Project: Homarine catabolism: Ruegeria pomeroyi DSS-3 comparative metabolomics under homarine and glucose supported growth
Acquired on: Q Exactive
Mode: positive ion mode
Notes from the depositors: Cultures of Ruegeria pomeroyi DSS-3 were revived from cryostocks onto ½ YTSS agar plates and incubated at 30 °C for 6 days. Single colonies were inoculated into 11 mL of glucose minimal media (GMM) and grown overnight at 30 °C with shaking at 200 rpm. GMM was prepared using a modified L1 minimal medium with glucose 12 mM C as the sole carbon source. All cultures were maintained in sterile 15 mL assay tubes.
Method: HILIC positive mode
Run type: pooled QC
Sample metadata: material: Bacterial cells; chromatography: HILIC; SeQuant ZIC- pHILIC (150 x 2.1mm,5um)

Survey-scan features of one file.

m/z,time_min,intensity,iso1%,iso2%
134.0124,24.53,3.9e4,-,-
61.0511,24.53,1.9e4,-,-
170.9252,24.54,3.6e4,-,-
178.9029,24.55,3.2e4,-,-
124.0969,24.55,3.5e4,-,-
111.0807,24.55,2.1e4,-,-
136.9497,24.56,7.6e4,-,-
124.0414,24.56,2.5e4,-,-
62.0607,24.56,1.1e5,-,-
137.0501,24.56,7.2e4,-,-
125.9863,24.56,2.1e4,-,-
82.0269,24.60,2.3e4,-,-
77.0393,24.60,3.9e4,-,-
226.1800,24.62,2.1e4,-,-
140.9714,24.63,1.9e4,-,-
245.0952,24.63,5.9e4,-,-
135.1016,24.63,4.2e4,-,-
123.1169,24.63,4.4e4,-,-
152.1280,24.63,3.8e4,-,-
90.5263,24.64,2.7e4,-,-
136.9497,24.65,7.4e4,-,-
77.0393,24.65,2.9e4,-,-
86.0843,24.65,9.8e4,-,-
127.0478,24.65,3.2e4,-,-
128.0818,24.66,8.4e4,-,-
62.9824,24.66,1.0e5,-,-
123.1168,24.66,4.3e4,-,-
304.2478,24.66,2.6e4,-,-
198.0549,24.67,7.4e4,-,-
179.0604,24.67,6.6e4,-,-
218.8953,24.67,3.9e4,-,-
195.9742,24.67,2.5e4,-,-
216.0112,24.67,2.1e4,-,-
182.0774,24.67,5.4e4,-,-
202.9215,24.68,1.5e5,-,-
107.0705,24.69,3.1e4,-,-
211.9519,24.69,3.0e4,-,-
124.0412,24.69,2.8e4,-,-
219.9292,24.69,1.9e4,-,-
171.9592,24.69,6.1e4,-,-
151.1116,24.69,3.0e4,-,-
281.9205,24.69,2.1e4,-,-
77.0394,24.69,3.2e4,-,-
195.0651,24.69,2.1e4,-,-
61.0421,24.70,6.5e4,-,-
120.9724,24.70,3.3e4,-,-
233.9674,24.70,3.5e4,-,-
99.5315,24.70,2.4e4,-,-
123.0553,24.71,5.5e4,-,-
268.8931,24.71,4.6e4,-,-
217.1069,24.71,2.7e4,-,-
109.0763,24.71,8.9e4,-,-
102.0746,24.72,4.3e4,-,-
113.0460,24.72,3.9e4,-,-
234.0767,24.72,2.8e4,-,-
90.0554,24.73,1.4e5,-,-
102.0342,24.73,5.0e4,-,-
167.1066,24.73,2.2e4,-,-
123.1169,24.73,4.0e4,-,-
101.9845,24.73,2.1e4,-,-
296.9258,24.74,2.4e4,-,-
96.9577,24.74,1.3e5,-,-
174.0008,24.75,3.4e4,-,-
273.9598,24.75,2.9e4,-,-
130.9328,24.76,4.5e4,-,-
97.0080,24.76,2.3e4,-,-
62.0493,24.77,5.3e4,-,-
279.1588,24.77,2.3e4,-,-
126.0662,24.78,4.2e4,-,-
86.0843,24.78,9.9e4,-,-
139.0977,24.78,8.8e4,-,-
140.9971,24.80,2.3e4,-,-
102.0134,24.80,1.9e4,-,-
125.0379,24.82,3.1e4,-,-
130.0499,24.84,1.4e5,-,-
123.0553,24.84,6.0e4,-,-
138.0340,24.84,3.8e4,-,-
186.9439,24.84,3.6e4,-,-
236.8969,24.84,4.7e4,-,-
100.0247,24.85,4.4e4,-,-
115.0949,24.85,4.0e4,-,-
118.0614,24.86,3.2e4,-,-
123.1169,24.87,4.0e4,-,-
139.0977,24.88,8.6e4,-,-
136.9497,24.89,7.7e4,-,-
123.1168,24.89,3.7e4,-,-
111.0555,24.90,5.5e4,-,-
140.0211,24.91,4.0e4,-,-
171.1014,24.91,1.9e4,-,-
124.0413,24.92,2.2e4,-,-
213.0982,24.93,3.0e4,-,-
130.0498,24.95,1.5e5,-,-
151.0977,24.95,1.3e5,-,-
111.0555,24.95,9.0e4,-,-
123.1168,24.95,3.9e4,-,-
180.1241,24.95,3.6e4,-,-
177.1134,24.95,2.4e4,-,-
96.0811,24.96,6.2e4,-,-
122.0449,24.96,1.9e4,-,-
129.1022,24.96,1.4e5,-,-
99.0793,24.98,4.5e4,-,-
